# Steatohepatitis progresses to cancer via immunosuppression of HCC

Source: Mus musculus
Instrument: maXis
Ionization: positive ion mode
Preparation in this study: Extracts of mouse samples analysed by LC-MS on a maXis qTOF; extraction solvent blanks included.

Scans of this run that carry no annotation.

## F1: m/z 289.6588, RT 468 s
240.0998 (999), 184.0721 (375), 86.0972 (350), 255.9987 (317), 81.0715 (250), 83.0907 (225), 288.1393 (213), 181.0262 (195), 149.0079 (192), 280.1362 (192), 135.1196 (168), 163.0163 (165), 262.9731 (146), 187.0025 (143), 199.9383 (143), 256.1227 (140), 251.9615 (131), 188.9206 (128), 266.9501 (128), 93.0726 (122), 196.9264 (122), 97.1076 (110)

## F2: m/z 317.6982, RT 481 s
306.1910 (999), 315.1987 (465), 306.6886 (366), 294.6827 (280), 304.1946 (209), 119.0870 (207), 247.1530 (187), 315.6939 (187), 303.6829 (176), 265.1602 (174), 186.0948 (101), 201.1614 (96), 256.1595 (96), 121.1031 (92), 193.1058 (92), 248.1550 (92), 297.1847 (70), 219.1205 (69), 307.1842 (64), 137.0607 (63), 95.0872 (60), 244.1359 (60)

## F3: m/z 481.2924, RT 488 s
155.0109 (999), 313.2714 (866), 481.2934 (679), 229.0470 (588), 98.9836 (489), 173.0201 (465), 479.3127 (144), 165.0908 (134), 247.0563 (117), 425.3585 (114), 123.1125 (97), 157.0233 (92), 230.0572 (92), 81.0654 (86), 95.0850 (86), 83.0866 (83), 203.1077 (72), 380.2426 (70), 438.2076 (70), 217.1161 (69), 273.2598 (66), 467.2663 (66)

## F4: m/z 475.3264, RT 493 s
313.2700 (999), 429.7606 (367), 473.3321 (367), 97.0280 (316), 339.2927 (293), 281.1394 (248), 437.3301 (248), 91.0414 (237), 85.1066 (226), 127.0471 (226), 213.1320 (214), 473.2721 (203), 215.1794 (198), 101.0716 (192), 331.1020 (192), 388.1078 (192), 436.9893 (192), 205.1193 (186), 456.3600 (186), 457.3070 (181), 458.2509 (181), 314.2784 (175)

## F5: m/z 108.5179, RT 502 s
98.5119 (999), 97.5129 (259), 87.0052 (246), 106.5205 (86), 95.5117 (81), 97.1491 (57), 90.9033 (54)

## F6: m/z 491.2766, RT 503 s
491.2744 (999), 195.0023 (114), 488.8222 (99), 176.9913 (78), 251.0268 (78), 339.2842 (47), 353.3052 (31), 479.8640 (31), 155.0113 (29), 488.3665 (29), 477.2290 (29), 399.2374 (26), 489.4083 (24), 489.3378 (21), 368.1598 (21), 239.2318 (18), 419.2500 (18), 172.9503 (18), 473.4225 (18), 475.2744 (17), 478.3517 (16), 369.7483 (15)

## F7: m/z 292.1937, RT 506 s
292.1932 (999), 281.1831 (311), 272.1844 (225), 201.8691 (210), 125.0288 (196), 280.6930 (182), 143.0285 (163), 176.0251 (158), 263.1302 (148), 112.9910 (143), 222.8646 (143), 81.0697 (139), 131.0013 (134), 241.1969 (134), 184.0652 (129), 95.0466 (124), 251.0099 (124), 192.9508 (120), 226.0173 (120), 238.1612 (120), 175.1509 (115), 284.0124 (110)

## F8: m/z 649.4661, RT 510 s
649.4643 (999), 346.2714 (132), 324.2928 (103), 647.2746 (28), 199.1782 (21), 646.5017 (21), 646.2814 (20), 426.3423 (18), 645.7273 (18), 499.7855 (16), 297.2341 (16), 379.1689 (16), 646.3711 (16), 231.9130 (16), 527.1851 (16), 129.1051 (15), 153.0937 (15), 332.2220 (15), 348.2771 (15), 634.8411 (15), 639.8438 (15), 237.0259 (15)

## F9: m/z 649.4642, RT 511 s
649.4650 (999), 346.2717 (111), 646.9382 (35), 629.4922 (33), 363.7068 (32), 507.3647 (32), 631.3069 (30), 320.1823 (29), 548.7447 (28), 646.2827 (28), 145.0866 (27), 248.1426 (27), 296.1768 (27), 413.2031 (27), 293.2043 (26), 647.4277 (26), 153.1258 (26), 226.0121 (26), 211.2073 (25), 185.1694 (24), 335.2435 (24), 482.3427 (24)

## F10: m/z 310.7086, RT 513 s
299.1996 (999), 240.1635 (432), 299.7003 (365), 249.1685 (159), 308.2003 (151), 300.2032 (145), 231.1591 (122), 292.2620 (120), 287.6910 (94), 135.1155 (72), 296.6992 (66), 97.9907 (65), 176.1578 (54), 309.2077 (52), 308.7027 (48), 288.1918 (47), 109.1002 (45), 133.1028 (42), 222.1510 (42), 177.1647 (42), 119.0875 (41)

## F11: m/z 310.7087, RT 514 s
299.2001 (999), 299.7034 (451), 240.1615 (279), 308.2062 (139), 249.1709 (115), 308.7089 (109), 287.6938 (89), 297.1869 (89), 300.2047 (87), 297.6840 (75), 231.1555 (75), 258.1776 (59), 290.1974 (44), 309.1286 (40)

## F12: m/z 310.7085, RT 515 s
299.2017 (999), 299.7016 (610), 240.1644 (479), 231.1594 (349), 238.1487 (347), 297.1851 (263), 300.2068 (205), 308.2051 (188), 249.1650 (150), 286.1819 (141), 297.6836 (141), 308.7090 (126), 97.9918 (113), 306.6968 (109), 233.1915 (97), 81.0717 (89), 295.1864 (81), 306.1890 (78), 301.1996 (72), 175.1466 (70), 99.0839 (67), 174.1330 (64)

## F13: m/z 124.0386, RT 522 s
124.0387 (999), 80.0385 (128)

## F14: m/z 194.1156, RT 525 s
194.1165 (999), 172.9567 (147), 133.0840 (99), 191.8445 (99), 135.1191 (95), 130.9998 (84), 135.0452 (81), 136.0484 (77), 148.9835 (70)

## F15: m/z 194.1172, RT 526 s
194.1141 (999), 135.0414 (424), 133.0836 (183), 89.0633 (144), 149.0170 (111), 159.0437 (111), 167.0184 (108), 133.9613 (104), 170.9506 (93), 176.9709 (86), 190.9543 (79), 100.0376 (54), 172.9771 (47)

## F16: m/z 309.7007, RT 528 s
298.1913 (999), 298.6954 (522), 248.1588 (480), 239.1559 (336), 230.1511 (210), 299.1963 (188), 286.6836 (159), 287.1849 (130), 257.1689 (104), 231.1636 (100), 298.1594 (97), 266.1695 (94), 307.7019 (92), 296.6917 (87), 307.1957 (75), 97.9921 (62), 295.6927 (60), 199.1484 (59), 251.1676 (59), 177.1691 (56), 173.1306 (52), 184.1249 (52)

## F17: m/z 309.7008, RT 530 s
298.1931 (999), 298.6946 (543), 239.1559 (383), 307.1960 (230), 257.1648 (179), 286.6835 (155), 248.1565 (147), 299.1973 (126), 230.1470 (115), 135.1138 (83), 307.6999 (80), 295.6837 (78), 266.1685 (74), 296.1907 (71), 97.9908 (66), 289.1758 (57), 190.1156 (49), 159.1162 (49), 121.1021 (43)

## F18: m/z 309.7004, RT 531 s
298.1915 (999), 298.6928 (405), 239.1557 (358), 299.1960 (246), 230.1500 (187), 248.1613 (168), 307.7023 (146), 257.1649 (113), 307.2010 (90), 287.1857 (58), 300.1899 (56), 308.2002 (51), 119.0847 (44), 149.1338 (40), 289.1904 (40)

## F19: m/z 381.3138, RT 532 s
381.3098 (999), 245.1857 (287), 363.3055 (287), 219.1772 (244), 95.0866 (237), 157.1010 (159), 163.1455 (145), 375.8220 (128), 193.1504 (124), 323.1120 (124), 298.1341 (120), 178.1642 (117), 308.2540 (117), 314.6909 (117), 121.0980 (113), 216.1882 (110), 277.2140 (110), 184.1221 (106), 172.1268 (99), 344.2220 (99), 97.1026 (96), 123.0119 (96)

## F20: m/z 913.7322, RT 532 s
439.3562 (999), 440.3614 (336), 457.3633 (277), 913.7360 (192), 421.3516 (187), 245.1879 (175), 909.5435 (159), 677.9756 (140), 911.4065 (123), 459.3764 (118), 259.2032 (114), 135.1159 (111), 207.0096 (109), 261.2155 (109), 911.5637 (109), 217.1936 (107), 910.5703 (107), 119.0837 (99), 219.1835 (99), 223.1700 (99), 227.1726 (99), 340.2617 (97)

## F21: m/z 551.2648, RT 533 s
551.2646 (999), 339.2901 (148), 117.0520 (118), 407.2181 (114), 523.2595 (112), 131.0694 (101), 451.2536 (68), 527.9922 (50), 435.2163 (48), 495.2769 (47), 538.5157 (46), 459.1794 (41), 267.0622 (40), 163.1498 (39), 328.1880 (39), 437.2152 (39), 517.2775 (38), 536.2355 (38), 326.1633 (37), 524.2733 (37), 475.2032 (36), 419.1652 (34)

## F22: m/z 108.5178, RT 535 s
86.0062 (999), 87.0047 (749), 105.0407 (699), 89.0077 (599), 99.9935 (466)

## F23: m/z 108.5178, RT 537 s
98.5130 (999), 95.0132 (118), 96.5025 (93), 99.5130 (74), 100.4149 (71), 107.0172 (53)

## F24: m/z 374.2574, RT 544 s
374.2558 (999), 337.2029 (179), 131.0018 (131), 319.1918 (119), 243.1417 (107), 263.2358 (100), 245.2254 (88), 167.0235 (69), 355.2604 (66), 112.0266 (65), 149.0107 (54), 197.1208 (50), 206.1220 (46), 95.0868 (40), 153.1292 (37), 338.2151 (37), 320.1993 (33), 331.2600 (33), 81.0722 (30), 149.1311 (30), 165.1658 (30), 109.0985 (28)

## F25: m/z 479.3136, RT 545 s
479.3118 (999), 308.3281 (80), 155.0079 (79), 441.3383 (79), 229.0477 (64), 111.1193 (60), 477.3607 (55), 309.3327 (46), 98.9670 (42), 310.3335 (41), 184.0686 (41), 393.2175 (39), 439.3559 (39), 425.3433 (38), 263.2396 (37), 341.7633 (35), 440.7125 (35), 443.3460 (33), 287.2057 (31), 213.0820 (30), 327.1887 (30), 461.3189 (30)

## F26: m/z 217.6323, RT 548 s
197.1185 (999), 206.1246 (718), 131.0002 (486), 149.0115 (239), 167.0222 (97), 198.1214 (52), 207.1246 (52), 199.1146 (52), 105.0674 (49), 196.9544 (49), 123.0885 (45), 133.1014 (43), 215.1265 (42), 83.0863 (41), 95.0886 (41)

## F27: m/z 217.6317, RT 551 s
197.1178 (999), 206.1241 (615), 149.0119 (228), 131.0016 (219), 83.0866 (79), 95.0876 (67), 167.0234 (65), 81.0723 (62), 207.1261 (60), 201.1156 (47), 132.0019 (40)

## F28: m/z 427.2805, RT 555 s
425.3578 (999), 317.1348 (621), 215.1795 (527), 425.2825 (513), 425.3094 (459), 149.0357 (445), 303.1877 (445), 96.0863 (432), 424.8055 (432), 183.0469 (419), 336.1582 (419), 79.0568 (405), 149.0016 (405), 166.0881 (405), 368.1699 (405), 124.1257 (364), 304.1100 (351), 380.2488 (337), 203.1828 (324), 319.1985 (324), 119.0807 (311), 179.0340 (311)

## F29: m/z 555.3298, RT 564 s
313.2726 (999), 552.4041 (983), 145.0857 (822), 184.0726 (640), 553.2859 (624), 519.3029 (287), 553.4079 (264), 314.2767 (208), 552.2597 (122), 104.1087 (111), 383.3134 (87), 534.3913 (84), 520.3134 (80), 185.0843 (54), 146.0854 (51), 258.1052 (46), 178.1333 (45), 478.2662 (42)

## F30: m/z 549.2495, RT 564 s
549.2500 (999), 184.0723 (119), 521.2574 (109), 547.2960 (85), 421.2327 (52), 433.2034 (48), 159.0993 (34), 447.2259 (33), 448.2217 (29), 392.1894 (28), 461.1968 (28), 434.2032 (26), 104.1058 (26), 406.2095 (25), 494.2562 (25), 506.2408 (24), 420.2299 (22), 462.1990 (22), 478.2411 (21), 176.9907 (21), 522.2563 (21), 340.1498 (19)
